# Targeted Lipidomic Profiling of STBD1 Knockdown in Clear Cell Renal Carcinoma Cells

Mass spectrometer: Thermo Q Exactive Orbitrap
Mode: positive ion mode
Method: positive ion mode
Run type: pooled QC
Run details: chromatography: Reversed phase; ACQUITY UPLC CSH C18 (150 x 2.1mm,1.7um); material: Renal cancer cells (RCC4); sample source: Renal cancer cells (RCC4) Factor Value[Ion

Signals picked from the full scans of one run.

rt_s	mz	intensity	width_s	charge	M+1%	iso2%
160	374.3632	3.3e5	12	1	29	3
160	369.3842	1.8e5	10	1	26	-
160	496.4214	1.4e5	10	1	27	-
160	478.4391	8.8e4	10	1	30	-
160	862.6476	5.6e4	10	1	52	-
160	477.3195	5.6e4	10	-	-	-
160	399.3086	4.7e4	10	-	-	-
162	298.3470	8.2e4	12	1	25	-
163	416.3737	6.9e5	10	1	29	4
163	438.3559	3.6e5	10	1	23	-
163	284.3313	1.1e5	10	1	20	-
163	408.3952	9.7e4	10	1	32	-
165	394.3295	1.7e5	10	1	25	-
165	452.3951	9.5e4	11	1	29	-
165	818.6214	7.0e4	10	1	42	-
165	803.5980	5.1e4	16	2	110	-
165	473.3035	4.5e4	8	-	-	-
165	654.1494	4.0e4	21	-	-	-
167	457.3293	2.7e5	10	1	29	-
167	282.2792	1.3e5	12	1	20	-
167	413.4105	4.6e4	10	-	-	-
167	660.4051	3.8e4	8	1	51	-
168	415.2363	2.1e5	10	1	22	-
168	724.5895	8.8e4	8	1	36	-
168	678.4722	5.2e4	10	-	-	-
168	639.1396	4.2e4	20	3	96	-
170	713.5124	5.9e5	8	1	39	-
170	686.5746	5.0e5	8	1	40	11
170	353.2664	2.6e5	10	1	18	-
170	690.5333	2.4e5	8	-	-	-
170	530.4058	1.6e5	11	1	33	-
170	712.5155	1.3e5	8	-	-	-
170	685.5780	1.1e5	7	-	-	-
170	313.2737	1.1e5	11	1	21	-
170	256.2270	1.0e5	10	-	-	-
170	774.5950	9.9e4	10	1	38	-
170	707.5034	9.4e4	8	1	42	-
170	700.5903	8.4e4	7	-	-	-
170	729.4859	8.3e4	8	1	41	-
170	709.5407	8.1e4	7	1	33	-
170	398.3631	7.8e4	8	-	-	-
170	713.5839	7.7e4	8	-	-	-
170	483.2248	7.6e4	10	1	19	-
170	714.6089	6.9e4	7	-	-	-
170	728.6233	6.2e4	7	-	-	-
170	717.5474	6.0e4	7	1	61	-
170	331.2844	5.7e4	7	-	-	-
170	391.3420	5.2e4	10	-	-	-
170	453.2995	4.8e4	10	-	-	-
170	745.5144	4.4e4	7	-	-	-
170	712.5893	4.4e4	7	-	-	-
170	388.3937	4.3e4	10	-	-	-
170	408.3686	4.2e4	11	-	-	-
170	473.1961	4.2e4	10	-	-	-
170	704.5853	4.1e4	7	-	-	-
171	730.5682	9.2e4	11	1	50	-
171	328.3211	6.9e4	13	-	-	-
171	687.8376	4.9e4	21	3	107	-
171	854.6316	4.7e4	18	2	106	-
171	520.1712	4.1e4	10	-	-	-
171	694.4656	3.8e4	10	-	-	-
173	266.1726	8.1e5	8	1	12	-
173	362.3029	5.2e5	10	1	21	-
173	211.1693	4.6e5	10	1	14	-
173	431.3846	4.2e5	8	1	27	-
173	227.2117	4.0e5	10	1	13	-
173	406.2929	3.7e5	8	1	26	-
173	226.1801	2.7e5	10	1	17	-
173	270.2427	2.3e5	10	1	17	-
173	371.1013	2.2e5	8	1	24	20
173	781.5844	2.1e5	18	2	85	-
173	222.1828	1.7e5	8	-	-	-
173	209.1536	1.6e5	10	1	18	-
173	487.4474	1.5e5	8	1	35	-
173	459.4159	1.2e5	8	1	29	-
173	220.1670	1.1e5	10	-	-	-
173	508.3768	9.2e4	11	1	26	-
173	249.1700	6.8e4	8	-	-	-
173	833.1205	5.9e4	16	1	29	-
173	579.4267	5.2e4	8	-	-	-
173	294.1676	4.7e4	6	-	-	-
175	430.3642	7.1e5	10	1	29	4
175	221.1750	6.7e5	8	1	10	-
175	445.4002	5.9e5	8	1	26	5
175	271.2267	4.3e5	10	1	17	-
175	417.3685	3.5e5	8	1	22	-
175	457.4730	2.3e5	10	1	32	-
175	210.1853	2.0e5	10	1	14	-
175	244.1907	1.4e5	10	1	14	-
175	236.1619	1.1e5	8	-	-	-
175	473.4317	9.5e4	8	1	28	-
175	229.1798	8.6e4	10	-	-	-
175	334.3080	7.6e4	6	-	-	-
175	237.1489	7.6e4	10	-	-	-
175	383.3996	6.6e4	10	1	39	-
175	368.3159	6.2e4	10	-	-	-
175	444.3798	6.2e4	10	-	-	-
175	208.1696	5.9e4	10	-	-	-
175	206.1512	5.0e4	6	-	-	-
175	266.1521	4.7e4	8	-	-	-
175	624.4641	4.5e4	13	3	100	-
175	673.1618	4.5e4	16	3	162	-
175	609.7884	4.1e4	16	3	98	-
175	905.6657	4.1e4	18	2	112	-
175	927.6784	4.0e4	18	2	97	-
175	347.3156	3.9e4	8	-	-	-
175	793.6277	3.7e4	8	-	-	-
176	501.4994	1.9e5	11	1	37	-
176	686.5419	1.1e5	10	1	37	-
176	460.4000	6.0e4	10	1	30	-
176	627.4587	4.8e4	16	1	30	-
178	416.3737	1.5e5	10	-	-	-
178	832.6183	6.0e4	18	1	48	-
178	535.4011	3.7e4	10	2	45	-
179	642.5161	7.9e4	10	1	37	-
179	438.3559	5.8e4	10	-	-	-
179	658.4863	4.5e4	18	3	89	-
179	883.6526	3.9e4	20	2	101	-
181	356.3525	9.5e4	10	1	24	-
181	344.2619	5.2e4	13	-	-	-
181	340.3578	4.4e4	8	-	-	-
183	411.3084	2.8e5	8	1	23	-
183	510.3926	2.0e5	16	1	29	6
183	256.2271	6.3e4	10	-	-	-
183	653.2835	5.6e4	10	1	38	-
183	670.3101	4.2e4	8	1	34	-
185	466.3299	4.7e5	12	1	28	4
185	598.4897	6.3e4	10	1	32	-
185	510.2941	4.3e4	10	-	-	-
186	810.6053	2.2e5	20	2	83	-
186	488.3129	4.7e4	12	-	-	-
188	876.5906	4.8e4	18	2	100	-
188	898.6040	3.8e4	20	2	101	-
189	424.2824	6.4e5	10	1	24	-
189	244.1907	5.9e5	8	1	14	-
189	266.1726	4.8e5	10	1	15	-
189	221.1750	4.6e5	10	1	12	-
189	362.3028	3.7e5	8	1	25	-
189	430.3641	3.5e5	8	1	24	-
189	211.1692	2.9e5	8	1	13	-
189	271.2266	2.5e5	10	1	18	-
189	445.4001	2.0e5	8	1	35	-
189	431.3846	1.7e5	8	1	35	-
189	417.3686	1.5e5	10	1	26	-
189	287.2215	1.4e5	8	1	27	-
189	236.1619	1.3e5	8	-	-	-
189	209.1536	1.1e5	10	-	-	-
189	220.1670	9.7e4	10	-	-	-
189	237.1488	9.6e4	10	-	-	-
189	227.1640	7.6e4	10	-	-	-
189	245.1746	7.4e4	10	-	-	-
189	334.3080	6.6e4	10	-	-	-
189	554.4630	6.3e4	10	-	-	-
189	861.6394	5.7e4	18	2	72	-
189	793.6282	5.3e4	6	-	-	-
189	264.1570	4.4e4	8	-	-	-
189	629.1361	4.0e4	20	3	127	-
189	473.4319	3.9e4	8	-	-	-
189	340.3212	3.8e4	10	-	-	-
191	226.1801	1.7e5	10	1	18	-
191	227.2117	1.4e5	10	1	14	-
191	270.2426	1.4e5	8	1	17	-
191	294.1674	1.1e5	8	-	-	-
191	573.5570	1.1e5	10	1	33	-
191	210.1852	8.9e4	8	-	-	-
191	222.1828	8.0e4	10	-	-	-
191	298.3468	6.7e4	10	-	-	-
191	229.1799	6.5e4	8	-	-	-
191	465.3192	5.6e4	16	-	-	-
191	249.1700	5.4e4	10	-	-	-
191	643.8112	5.0e4	21	3	92	-
191	459.4160	4.3e4	10	1	32	-
191	266.1521	3.9e4	10	-	-	-
193	391.3418	3.6e5	10	1	24	-
193	468.3455	1.6e5	10	1	26	-
193	429.2979	1.1e5	8	1	27	-
193	408.3683	7.2e4	10	1	26	-
193	854.5783	6.3e4	16	2	93	-
193	546.3775	5.5e4	15	1	48	-
193	541.4222	4.6e4	13	-	-	-
193	692.5093	4.0e4	20	3	114	-
194	538.4445	9.5e4	8	1	30	-
194	539.3496	9.4e4	8	1	33	-
194	565.7622	6.2e4	18	1	25	-
194	510.4368	4.1e4	8	-	-	-
194	912.6734	3.6e4	18	2	99	-
196	832.5646	6.5e4	18	2	93	-
196	935.1886	3.9e4	18	-	-	-
198	453.2292	2.2e5	58	-	-	-
198	678.4717	5.2e4	13	1	46	21
198	677.8338	3.7e4	21	3	128	-
199	839.6267	2.3e5	18	2	89	-
199	529.5312	2.3e5	12	1	33	6
199	439.2136	1.4e5	58	-	-	-
201	412.4154	9.0e4	12	1	30	-
201	566.0968	5.7e4	20	-	-	-
201	663.1589	3.8e4	25	3	115	-
203	565.3656	3.8e5	8	1	32	-
203	398.4361	3.0e5	10	1	28	4
203	439.3401	1.3e5	10	1	25	10
203	810.5514	6.8e4	20	2	95	-
203	543.3839	6.1e4	10	1	39	-
203	581.3396	4.8e4	8	1	32	-
203	562.4841	4.5e4	10	1	39	-
204	788.5386	7.0e4	18	2	81	-
206	352.1084	9.4e4	58	-	-	-
209	340.3941	1.6e5	10	1	22	-
209	328.3213	1.4e5	9	1	24	-
209	648.4838	4.4e4	17	3	107	-
209	890.6609	4.2e4	18	2	93	-
211	423.4677	9.2e4	10	1	28	-
211	457.2873	7.0e4	8	1	28	-
211	766.5251	6.7e4	19	2	72	-
211	558.4080	5.0e4	10	1	36	-
213	338.0927	4.0e4	56	-	-	-
214	585.1100	9.3e4	20	3	114	-
216	744.5120	5.4e4	19	2	80	-
218	868.6479	1.9e5	19	2	98	-
219	316.3095	1.8e5	10	2	43	-
219	455.3350	8.6e4	10	1	30	-
219	682.5061	3.9e4	22	3	103	-
221	284.2950	4.3e4	20	1	22	-
223	552.4034	4.3e4	13	1	34	-
223	722.4987	3.9e4	20	2	75	-
223	411.3088	3.8e4	12	-	-	-
224	655.2065	5.4e4	12	1	50	36
224	667.8307	4.3e4	17	3	88	-
224	355.0699	4.1e4	12	1	34	-
226	628.1957	7.2e5	10	1	55	38
226	371.1015	2.0e5	10	1	28	16
226	633.1512	8.3e4	10	-	-	-
226	445.1205	8.3e4	10	1	33	23
226	223.0636	6.4e4	10	-	-	-
226	634.1461	5.3e4	23	-	-	-
226	649.1250	4.8e4	8	-	-	-
226	635.1485	3.8e4	10	1	45	-
229	653.1553	3.7e4	20	3	113	-
233	602.4641	1.3e5	12	1	41	82
233	725.5221	3.7e4	13	2	61	-
234	897.6688	1.8e5	18	2	97	-
234	427.3400	1.0e5	8	1	19	-
234	220.9346	8.9e4	26	-	-	-
234	605.1260	6.1e4	23	3	55	-
234	816.5761	5.5e4	10	1	51	26
234	395.4057	5.3e4	8	2	56	-
234	423.3451	4.7e4	8	1	27	-
234	383.3519	4.0e4	8	-	-	-
236	651.4048	4.5e5	8	1	40	9
236	673.3867	2.5e5	8	1	37	-
236	350.8927	5.4e4	17	-	-	-
236	790.5603	4.9e4	10	1	43	-
236	295.9568	3.7e4	10	-	-	-
238	604.7917	1.2e5	22	1	9	-
238	310.3106	4.7e4	12	-	-	-
238	474.3794	4.1e4	25	-	-	-
238	422.3244	4.0e4	10	-	-	-
238	703.5087	3.7e4	13	2	74	-
241	681.4957	4.7e4	12	2	67	-
243	638.8141	4.0e4	18	3	63	-
243	687.1774	3.9e4	20	3	123	-
244	659.4824	5.1e4	11	2	76	-
244	426.4671	4.1e4	10	1	39	-
246	256.2270	1.0e5	10	1	20	-
246	436.3402	8.3e4	10	1	28	-
248	763.5662	9.2e4	8	1	59	23
248	677.4201	7.6e4	10	1	50	-
248	637.4689	6.7e4	12	2	67	-
248	501.2270	6.0e4	10	-	-	-
248	533.2379	4.1e4	10	-	-	-
249	769.5744	7.8e5	8	1	45	12
249	742.6372	6.3e5	7	1	45	11
249	746.5957	2.6e5	10	-	-	-
249	443.2683	2.6e5	10	1	25	-
249	768.5777	2.2e5	8	-	-	-
249	741.6404	1.4e5	7	-	-	-
249	511.2562	1.2e5	10	1	31	-
249	341.3051	9.6e4	10	1	20	-
249	756.6523	8.3e4	7	-	-	-
249	765.6032	7.9e4	10	1	50	-
249	785.5481	7.4e4	10	1	59	-
249	481.3307	6.8e4	15	-	-	-
249	770.6699	6.7e4	7	1	51	-
249	548.2027	6.4e4	10	1	31	-
249	359.3156	6.1e4	8	-	-	-
249	760.6482	5.7e4	7	-	-	-
249	784.6859	5.6e4	7	1	67	-
249	559.3612	5.5e4	10	1	34	-
249	801.5756	5.1e4	7	1	47	-
249	427.2911	4.6e4	8	-	-	-
249	563.2277	3.9e4	10	-	-	-
249	826.5003	3.8e4	8	-	-	-
249	441.3381	3.7e4	7	-	-	-
251	485.5044	8.1e5	11	1	33	6
251	381.2976	4.3e5	11	1	26	4
251	507.3663	7.3e4	15	1	36	-
251	615.4558	7.3e4	11	2	77	-
251	672.5020	4.7e4	18	1	33	-
251	736.2104	4.3e4	18	-	-	-
251	624.8076	4.0e4	21	-	-	-
251	502.3171	4.0e4	26	-	-	-
253	800.4955	6.4e5	10	1	54	23
253	699.3749	4.8e5	11	1	53	15
253	500.4677	3.7e5	10	1	30	7
253	565.3018	3.3e5	11	1	45	10
253	758.4511	1.9e5	10	1	71	27
253	744.4359	1.4e5	8	1	53	24
253	431.2280	1.1e5	11	-	-	-
254	786.4798	7.5e5	10	1	55	19
254	772.4640	2.9e5	11	1	49	18
254	926.6892	2.0e5	18	2	90	-
254	623.8042	1.7e5	16	3	109	-
254	730.4171	1.5e5	10	1	52	26
256	721.3567	6.9e5	8	1	51	15
256	757.4281	4.9e5	6	-	-	-
256	743.4123	4.4e5	6	-	-	-
256	367.3362	1.1e5	10	1	22	-
256	529.5309	1.0e5	11	1	38	-
256	336.3261	9.7e4	8	-	-	-
256	441.4782	8.1e4	10	1	37	-
256	593.4430	7.2e4	10	2	67	-
256	522.4500	5.3e4	6	-	-	-
256	658.1614	4.0e4	19	-	-	-
257	737.3308	1.3e5	6	1	48	-
257	672.8369	4.2e4	18	3	62	-
259	445.1203	2.4e5	10	1	37	20
259	522.2046	1.1e5	10	1	35	25
260	429.2404	6.6e5	11	1	28	-
260	803.5438	4.1e5	8	1	50	16
260	279.1591	2.0e5	11	1	17	-
260	454.2930	1.9e5	10	1	29	-
260	492.4050	9.3e4	10	1	24	-
260	450.3579	8.0e4	10	1	34	-
260	571.4296	6.6e4	11	2	53	-
260	478.3892	4.6e4	10	1	30	-
264	312.3260	5.5e4	8	-	-	-
265	549.4165	6.2e4	11	2	59	-
265	401.3413	4.9e4	10	-	-	-
265	479.3350	3.7e4	39	-	-	-
269	372.2933	1.4e5	15	1	26	-
269	478.4235	1.0e5	10	1	35	-
269	527.4037	5.3e4	10	2	53	-
270	955.7105	1.1e5	26	2	98	-
270	393.2980	7.1e4	10	1	21	-
270	256.2271	6.1e4	11	-	-	-
272	643.1517	1.5e5	23	3	89	-
277	494.3611	4.1e4	22	1	34	-
279	601.5886	4.0e4	12	-	-	-
285	441.3551	8.3e5	9	1	30	5
285	419.3728	2.1e5	9	-	-	-
285	436.3994	4.8e4	8	-	-	-
287	684.3191	8.9e5	11	1	46	9
287	679.3635	3.9e5	11	-	-	-
287	565.2483	1.3e5	11	1	49	-
287	538.1450	8.5e4	8	-	-	-
287	1061.6574	8.3e4	8	-	-	-
287	736.4468	6.4e4	11	-	-	-
287	637.3046	5.0e4	11	-	-	-
287	425.1977	4.9e4	75	-	-	-
287	711.2805	4.7e4	9	-	-	-
287	418.8800	3.9e4	14	-	-	-
288	1263.5970	7.9e5	8	1	75	31
288	666.3693	6.9e5	11	1	37	10
288	694.3997	5.4e5	11	1	46	9
288	681.3667	3.3e5	9	1	42	9
288	664.3525	1.3e5	9	-	-	-
288	256.2631	7.3e4	14	-	-	-
288	621.3634	7.2e4	9	-	-	-
288	1279.5715	6.3e4	8	-	-	-
288	567.3802	5.7e4	6	-	-	-
288	774.5696	5.1e4	13	-	-	-
288	677.1742	5.1e4	13	3	131	-
288	662.3369	4.5e4	9	-	-	-
288	265.0031	4.5e4	9	-	-	-
288	557.8066	4.0e4	11	-	-	-
290	662.4986	1.8e5	19	1	33	-
290	295.2267	7.2e4	21	-	-	-
290	300.1446	6.8e4	77	-	-	-
290	654.3324	6.1e4	9	-	-	-
290	492.8843	4.3e4	16	-	-	-
290	241.2159	4.2e4	14	-	-	-
290	285.2058	3.7e4	13	-	-	-
291	407.3856	2.2e5	8	1	18	-
291	557.5622	2.0e5	9	1	32	-
291	984.7308	1.2e5	18	2	101	-
291	860.6669	5.6e4	5	-	-	-
293	453.2292	2.9e5	77	1	16	-
293	439.2135	1.9e5	77	1	16	-
294	662.8332	1.7e5	19	1	7	-
294	426.4671	1.1e5	10	1	26	-
294	491.4574	8.4e4	8	1	30	-
296	663.1672	9.6e4	24	3	61	-
298	574.4392	7.0e5	10	1	38	9
298	560.4236	3.7e5	10	1	37	8
298	495.3002	2.9e5	10	1	33	7
298	352.1084	1.4e5	77	-	-	-
298	517.3559	1.1e5	10	1	28	-
298	511.2745	8.6e4	10	1	25	-
298	531.3718	7.0e4	7	-	-	-
298	546.4076	6.4e4	10	1	31	-
298	532.3924	6.1e4	10	1	45	-
